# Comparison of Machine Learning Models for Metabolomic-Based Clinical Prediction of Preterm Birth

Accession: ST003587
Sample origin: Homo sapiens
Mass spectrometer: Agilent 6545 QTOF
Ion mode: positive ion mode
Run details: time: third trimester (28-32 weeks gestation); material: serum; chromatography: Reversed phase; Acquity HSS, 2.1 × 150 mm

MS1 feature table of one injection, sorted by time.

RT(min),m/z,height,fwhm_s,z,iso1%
8.59,321.166,2.9e3,4,1,17
8.59,186.185,1.4e3,7,-,-
8.59,415.210,1.2e3,4,1,21
8.59,453.166,5.5e2,4,-,-
8.60,335.182,1.4e3,11,1,20
8.60,249.145,1.1e3,4,-,-
8.60,563.339,5.1e2,7,-,-
8.60,417.281,3.3e3,10,1,20
8.60,491.299,5.8e2,17,-,-
8.61,323.146,1.5e3,4,1,19
8.61,615.381,5.9e2,13,-,-
8.61,315.156,6.8e2,4,-,-
8.62,245.151,5.5e2,17,-,-
8.63,347.182,7.5e2,4,-,-
8.63,353.192,6.6e2,4,-,-
8.63,593.869,5.8e2,11,-,-
8.63,195.582,5.2e2,3,-,-
8.65,469.286,6.9e2,13,-,-
8.65,307.187,5.1e2,26,-,-
8.65,348.989,2.9e3,4,-,-
8.65,350.986,2.6e3,4,-,-
8.65,329.004,9.4e2,5,-,-
8.65,447.273,8.7e2,14,2,44
8.65,317.135,8.0e2,3,-,-
8.66,98.984,9.8e2,5,-,-
8.66,261.145,9.0e2,4,-,-
8.66,327.007,8.9e2,6,-,-
8.66,352.983,7.2e2,5,-,-
8.66,239.125,7.1e2,5,-,-
8.66,289.177,1.1e3,4,-,-
8.66,417.224,9.0e2,4,-,-
8.68,571.355,7.8e2,10,2,62
8.69,269.172,3.8e3,3,1,13
8.69,373.255,8.3e2,8,-,-
8.69,345.202,1.3e3,4,-,-
8.69,255.195,1.2e3,5,-,-
8.69,237.184,7.5e2,5,-,-
8.69,271.189,6.7e2,5,-,-
8.70,184.591,6.2e2,4,-,-
8.70,425.260,8.9e2,14,2,54
8.70,257.174,7.7e2,4,-,-
8.70,435.234,5.5e2,3,-,-
8.70,301.252,5.2e2,3,-,-
8.71,221.151,3.6e3,9,-,-
8.71,258.279,6.9e2,5,-,-
8.71,549.843,5.9e2,10,-,-
8.71,343.247,2.5e3,4,1,18
8.71,277.141,1.4e3,4,-,-
8.72,361.257,3.0e3,3,1,15
8.72,200.106,1.1e3,3,-,-
8.72,517.276,8.8e2,4,-,-
8.73,107.950,1.9e3,117,-,-
8.73,293.135,1.1e3,4,-,-
8.74,195.583,1.9e3,4,2,22
8.74,265.141,1.9e3,4,1,18
8.74,664.422,1.3e3,7,-,-
8.74,403.248,1.2e3,13,-,-
8.74,324.216,1.1e3,3,-,-
8.74,179.107,9.4e2,4,-,-
8.74,355.148,5.7e2,3,-,-
8.75,363.177,2.4e3,4,1,21
8.75,341.157,5.9e2,4,-,-
8.75,235.166,1.9e3,4,1,16
8.75,304.299,7.3e2,5,-,-
8.76,188.070,1.0e3,4,-,-
8.76,403.749,5.7e2,11,-,-
8.76,665.436,5.2e2,10,-,-
8.76,527.328,8.0e2,12,2,60
8.77,122.096,1.3e3,7,-,-
8.77,217.121,5.7e2,8,-,-
8.78,381.234,1.1e3,11,2,44
8.78,505.316,6.7e2,12,-,-
8.79,616.461,6.7e2,7,-,-
8.80,237.146,1.1e3,4,-,-
8.80,369.226,9.9e2,4,-,-
8.80,453.175,5.0e2,4,-,-
8.81,329.229,3.5e3,6,1,15
8.81,407.182,2.1e3,3,1,20
8.81,351.215,1.7e3,4,1,26
8.81,313.164,1.6e3,4,-,-
8.81,622.420,1.5e3,7,1,19
8.81,414.283,8.9e2,4,-,-
8.81,221.117,7.8e2,4,-,-
8.81,351.111,6.4e2,3,-,-
8.81,335.146,5.3e2,8,-,-
8.81,386.253,2.9e3,3,1,21
8.81,295.153,1.6e3,4,1,21
8.81,393.285,1.1e3,3,-,-
8.81,376.258,8.9e2,4,-,-
8.81,739.479,7.5e2,12,1,28
8.82,297.203,5.9e2,4,-,-
8.82,468.307,6.6e2,4,-,-
8.83,357.202,9.7e2,5,-,-
8.83,431.261,6.1e2,5,-,-
8.83,283.130,5.0e2,4,-,-
8.84,163.586,2.0e3,4,2,19
8.84,279.156,1.5e3,6,-,-
8.84,453.245,1.2e3,3,-,-
8.84,331.142,9.4e2,4,-,-
8.84,347.218,5.2e2,6,-,-
8.85,777.393,2.3e3,3,1,38
8.85,695.453,1.5e3,11,1,35
8.85,339.213,2.1e3,3,1,16
8.85,233.587,1.4e3,4,2,32
8.85,432.250,1.3e3,4,-,-
8.85,404.219,9.2e2,3,-,-
8.85,823.376,5.5e2,2,-,-
8.86,160.562,1.0e3,3,-,-
8.86,795.358,6.6e2,2,-,-
8.86,425.148,6.1e2,4,-,-
8.86,181.076,5.9e2,3,-,-
8.86,234.148,1.0e3,4,-,-
8.89,128.951,5.7e2,126,-,-
8.89,483.302,6.7e2,9,2,47
8.90,646.471,5.7e2,10,-,-
8.91,651.427,2.0e3,12,1,30
8.91,274.180,1.6e3,5,1,22
8.91,449.213,1.1e3,4,1,28
8.91,267.193,7.9e2,4,-,-
8.91,241.119,7.1e2,3,-,-
8.92,325.161,3.5e3,4,1,14
8.92,351.177,7.3e2,6,-,-
8.92,296.162,3.0e3,5,1,20
8.92,319.187,2.8e3,11,-,-
8.92,317.172,1.1e3,5,-,-
8.92,409.215,5.1e2,3,-,-
8.93,251.198,2.1e3,4,1,15
8.93,363.177,1.2e3,5,-,-
8.93,323.182,6.5e2,9,-,-
8.93,569.328,1.9e3,3,1,34
8.93,271.086,1.6e3,4,-,-
8.93,215.095,1.2e3,4,-,-
8.93,140.068,8.5e2,6,-,-
8.93,285.145,7.2e2,4,-,-
8.93,501.177,6.5e2,3,-,-
8.93,243.091,5.5e2,4,-,-
8.93,375.213,5.0e2,4,-,-
8.94,323.146,4.0e3,8,1,14
8.94,497.271,3.9e3,4,-,-
8.94,276.195,1.7e3,3,-,-
8.94,285.107,1.4e3,2,-,-
8.94,380.255,8.1e2,7,-,-
8.94,90.976,7.7e2,3,-,-
8.94,289.138,7.6e2,2,-,-
8.94,226.951,7.3e2,2,-,-
8.94,297.110,6.3e2,4,-,-
8.94,283.152,5.0e2,5,-,-
8.94,389.192,5.0e2,2,-,-
8.95,281.208,1.6e3,4,-,-
8.95,411.203,8.5e2,3,-,-
8.95,353.193,7.7e2,5,-,-
8.95,248.071,7.1e2,4,-,-
8.95,306.206,7.0e2,4,-,-
8.95,333.166,6.9e2,3,-,-
8.95,203.103,6.5e2,3,-,-
8.95,313.234,5.3e2,4,-,-
8.95,355.213,5.2e2,3,-,-
8.95,267.156,5.0e2,7,-,-
8.95,341.156,3.0e3,5,1,13
8.95,602.446,6.3e2,10,-,-
8.95,238.111,5.7e2,3,-,-
8.95,324.216,5.6e2,3,-,-
8.95,249.182,5.5e2,5,-,-
8.96,607.401,2.8e3,11,1,27
8.96,278.208,1.4e3,6,-,-
8.96,331.150,8.0e2,3,-,-
8.96,498.274,7.3e2,4,-,-
8.96,420.259,6.5e2,3,-,-
8.96,241.177,3.1e3,4,1,15
8.96,157.083,6.4e2,104,-,-
8.96,297.145,6.2e2,3,-,-
8.97,319.151,6.1e2,3,-,-
8.98,209.190,1.9e3,4,1,14
8.98,191.179,8.7e2,4,-,-
8.98,395.230,1.2e3,3,1,27
8.98,520.321,9.4e2,11,-,-
8.98,261.145,9.1e2,5,-,-
8.98,354.202,5.8e2,4,-,-
8.98,303.192,5.6e2,8,-,-
8.99,518.324,5.6e2,4,-,-
9.00,119.086,2.0e3,4,-,-
9.00,135.080,9.0e2,4,-,-
9.00,183.081,5.6e2,5,-,-
9.00,494.252,1.9e3,3,1,30
9.00,188.144,1.5e3,3,-,-
9.00,227.082,1.3e3,4,2,22
9.00,514.315,1.2e3,4,1,33
9.00,846.440,5.7e2,3,1,66
9.00,91.054,5.5e2,5,-,-
9.00,805.411,5.2e2,3,-,-
9.00,473.264,5.1e2,6,-,-
9.01,281.138,8.8e2,4,-,-
9.01,558.419,8.2e2,10,-,-
9.01,285.203,7.4e2,4,-,-
9.01,337.234,5.1e2,10,-,-
9.02,295.189,1.9e3,4,-,-
9.02,563.375,3.5e3,10,1,26
9.02,187.586,9.3e2,4,-,-
9.03,253.631,1.2e3,5,2,33
9.03,498.308,1.2e3,13,2,53
9.03,309.204,6.4e2,8,-,-
9.03,490.289,1.9e3,4,1,23
9.03,321.203,6.6e2,11,-,-
9.03,569.328,6.1e2,4,-,-
9.03,495.830,5.7e2,12,-,-
9.04,255.193,6.7e2,4,-,-
9.04,298.177,6.5e2,4,-,-
9.04,297.239,6.5e2,4,-,-
9.04,600.375,6.4e2,14,-,-
9.04,622.388,5.8e2,14,-,-
9.05,186.186,1.0e3,5,-,-
9.05,476.796,7.5e2,11,-,-
9.05,310.235,5.7e2,4,-,-
9.06,239.162,7.3e2,4,-,-
9.06,473.145,8.9e2,10,-,-
9.07,329.229,5.6e2,3,-,-
9.07,224.143,2.4e3,3,1,15
9.07,212.200,7.3e2,4,-,-
9.07,248.169,5.7e2,6,-,-
9.08,121.088,2.0e3,6,-,-
9.08,134.096,7.4e2,5,-,-
9.08,183.174,5.4e2,5,-,-
9.08,373.255,5.0e2,3,-,-
9.08,122.096,2.4e3,6,-,-
9.08,476.294,1.5e3,13,-,-
9.10,279.193,1.4e3,8,-,-
9.10,619.401,1.1e3,7,1,40
9.10,451.163,7.3e2,10,-,-
9.10,514.394,7.3e2,11,-,-
9.10,578.362,6.3e2,15,-,-
9.10,198.186,5.8e2,4,-,-
9.11,335.218,9.2e2,12,-,-
9.11,473.817,7.1e2,12,-,-
9.11,269.078,6.3e2,4,-,-
9.11,219.137,5.2e2,4,-,-
9.11,251.163,1.1e3,4,-,-
9.11,275.161,8.1e2,10,-,-
9.11,217.162,7.4e2,4,-,-
9.11,239.143,7.0e2,4,-,-
9.11,405.223,5.2e2,4,-,-
9.12,547.344,1.3e3,7,1,36
9.12,454.783,8.4e2,14,-,-
9.12,274.180,1.5e3,3,1,27
9.12,451.803,8.5e2,12,-,-
9.12,373.197,5.7e2,4,-,-
9.13,279.156,5.9e2,7,-,-
9.13,445.198,5.7e2,16,-,-
9.14,323.146,3.3e3,4,-,-
9.14,454.282,2.0e3,12,1,16
9.14,198.601,8.5e2,3,-,-
9.14,292.190,6.6e2,6,-,-
9.14,307.223,1.8e3,7,1,22
9.14,220.133,7.2e2,4,-,-
9.15,497.270,5.7e2,3,-,-
9.16,329.208,8.7e2,7,-,-
9.16,255.156,5.9e2,7,-,-
9.16,494.322,1.0e3,4,1,26
9.16,324.149,5.0e2,5,-,-
9.17,278.639,1.4e3,4,2,31
9.17,540.304,1.6e3,5,1,28
9.17,425.213,1.1e3,4,-,-
9.17,411.198,1.1e3,11,1,23
9.18,335.161,3.0e3,3,1,17
9.18,432.268,2.1e3,12,2,47
9.18,429.791,8.2e2,13,-,-
9.18,556.349,5.6e2,13,-,-
9.21,495.189,2.1e3,4,1,20
9.21,365.171,1.3e3,4,-,-
9.21,542.323,3.5e3,4,1,25
9.21,540.247,1.3e3,3,1,27
9.21,512.216,1.2e3,3,1,29
9.21,564.305,1.2e3,4,1,28
9.21,235.166,8.8e2,11,-,-
9.21,470.367,8.4e2,8,-,-
9.22,445.278,2.0e3,3,1,22
9.22,242.117,1.6e3,3,2,32
9.22,324.141,1.4e3,3,-,-
9.22,337.234,1.3e3,5,-,-
9.22,290.638,1.1e3,4,-,-
9.22,462.304,6.9e2,4,-,-
9.22,483.225,5.2e2,4,-,-
9.22,125.986,7.7e2,77,-,-
9.22,534.336,5.5e2,12,-,-
9.23,427.268,7.2e2,4,-,-
9.23,319.187,2.3e3,4,1,21
9.23,722.464,7.8e2,8,-,-
9.25,410.256,2.3e3,12,2,39
9.25,356.279,7.7e2,4,-,-
9.26,397.255,1.6e3,3,-,-
9.26,407.778,8.1e2,12,-,-
9.27,439.229,1.7e3,4,-,-
9.27,278.175,6.1e2,4,-,-
9.27,317.171,5.5e2,8,-,-
9.27,512.323,5.6e2,14,-,-
9.28,153.591,7.6e2,4,-,-
9.28,265.177,5.0e2,13,-,-
9.28,272.258,1.2e3,5,-,-
9.28,244.226,1.1e3,5,-,-
9.28,593.367,7.4e2,13,-,-
9.28,571.856,6.4e2,13,-,-
9.28,475.374,5.2e2,3,-,-
9.29,797.521,7.0e2,12,-,-
9.29,191.179,6.4e2,5,-,-
9.29,186.185,5.7e2,4,-,-
9.29,219.175,5.2e2,4,-,-
9.29,388.242,2.0e3,11,-,-
9.29,265.156,5.9e2,6,-,-
9.29,351.156,5.6e2,4,-,-
9.29,568.877,5.3e2,14,-,-
9.30,305.208,3.1e3,4,1,16
9.30,295.189,1.1e3,5,-,-
9.30,279.098,3.7e3,3,1,15
9.30,325.197,1.9e3,4,1,21
9.30,358.258,9.6e2,4,-,-
9.30,277.141,6.1e2,5,-,-
9.30,199.169,5.0e2,3,-,-
9.31,402.357,2.4e3,3,1,20
9.31,388.744,8.1e2,11,-,-
9.32,753.495,1.5e3,11,1,38
9.32,571.355,1.0e3,13,-,-
9.32,91.007,9.6e2,16,-,-
9.34,549.843,7.3e2,13,-,-
9.34,267.192,6.8e2,3,-,-
9.34,679.459,3.7e3,8,1,29
9.34,431.297,2.4e3,7,1,24
9.35,266.639,2.1e3,6,2,27
9.35,383.166,8.5e2,6,-,-
9.35,321.203,5.9e2,15,-,-
9.35,516.305,3.0e3,5,1,24
9.35,261.182,6.5e2,9,-,-
9.37,549.341,1.5e3,14,1,22
9.37,269.136,1.2e3,4,-,-
9.37,366.229,5.9e2,11,-,-
9.37,709.469,2.7e3,11,1,31
9.37,365.171,1.1e3,4,-,-
9.38,704.514,6.6e2,11,-,-
9.38,335.161,3.4e3,3,1,18
9.38,415.210,1.8e3,6,1,26
9.38,546.863,6.8e2,13,-,-
9.39,527.329,1.7e3,12,2,63
9.39,357.278,8.0e2,3,-,-
9.39,453.166,7.6e2,4,-,-
9.39,231.159,9.2e2,4,-,-
9.40,524.851,1.1e3,12,-,-
9.40,170.096,1.5e3,4,1,19
9.41,460.269,7.8e2,4,-,-
9.42,353.229,8.3e2,5,-,-
9.42,547.365,5.4e2,11,-,-
9.42,525.352,5.8e2,11,-,-
9.43,219.616,8.2e2,4,-,-
9.43,511.287,7.9e2,5,-,-
9.43,343.187,5.3e2,3,-,-
9.43,439.229,2.1e3,3,1,21
9.43,291.156,1.8e3,4,1,17
9.43,439.265,1.0e3,3,-,-
9.43,166.580,5.0e2,4,-,-
9.44,259.168,2.9e3,4,1,16
9.44,336.195,1.4e3,3,2,45
9.44,231.173,9.5e2,4,-,-
9.44,187.094,8.1e2,5,-,-
9.44,175.111,6.0e2,2,-,-
9.44,248.201,6.0e2,3,-,-
9.44,395.147,5.0e2,4,-,-
9.44,219.115,3.2e3,4,-,-
9.44,298.177,3.0e3,3,-,-
9.44,178.088,2.9e3,4,2,26
9.44,329.207,2.3e3,4,1,17
9.44,220.133,2.3e3,3,-,-
9.44,551.383,2.1e3,3,1,34
9.44,217.158,1.9e3,3,1,18
9.44,360.147,1.7e3,4,1,23
9.44,573.364,1.4e3,3,1,27
9.44,315.682,1.3e3,3,2,54
9.44,666.446,1.1e3,12,-,-
9.44,234.185,9.4e2,4,-,-
9.44,453.276,7.8e2,3,2,52
9.44,635.336,5.5e2,2,-,-
9.44,433.257,5.4e2,3,-,-
9.45,378.158,1.7e3,4,1,22
9.45,367.208,1.4e3,3,-,-
9.45,325.176,8.9e2,5,-,-
9.45,228.101,8.5e2,4,2,36
9.45,393.122,8.3e2,4,-,-
9.45,237.146,6.8e2,5,-,-
9.45,485.145,3.3e3,3,1,17
9.45,463.163,6.6e2,3,-,-
9.45,221.150,5.8e2,6,-,-
9.45,157.575,5.8e2,3,-,-
9.46,503.339,7.6e2,11,-,-
9.46,323.218,5.5e2,10,-,-
9.46,305.208,2.3e3,16,1,18
9.47,660.487,8.9e2,10,-,-
9.47,332.330,6.1e2,6,-,-
9.48,502.838,1.2e3,13,-,-
9.48,478.291,8.9e2,4,1,29
9.48,505.315,2.2e3,13,2,56
9.48,295.187,1.8e3,6,1,17
9.49,337.104,1.7e3,4,1,22
9.50,387.270,7.7e2,5,-,-
9.51,319.225,1.6e3,7,-,-
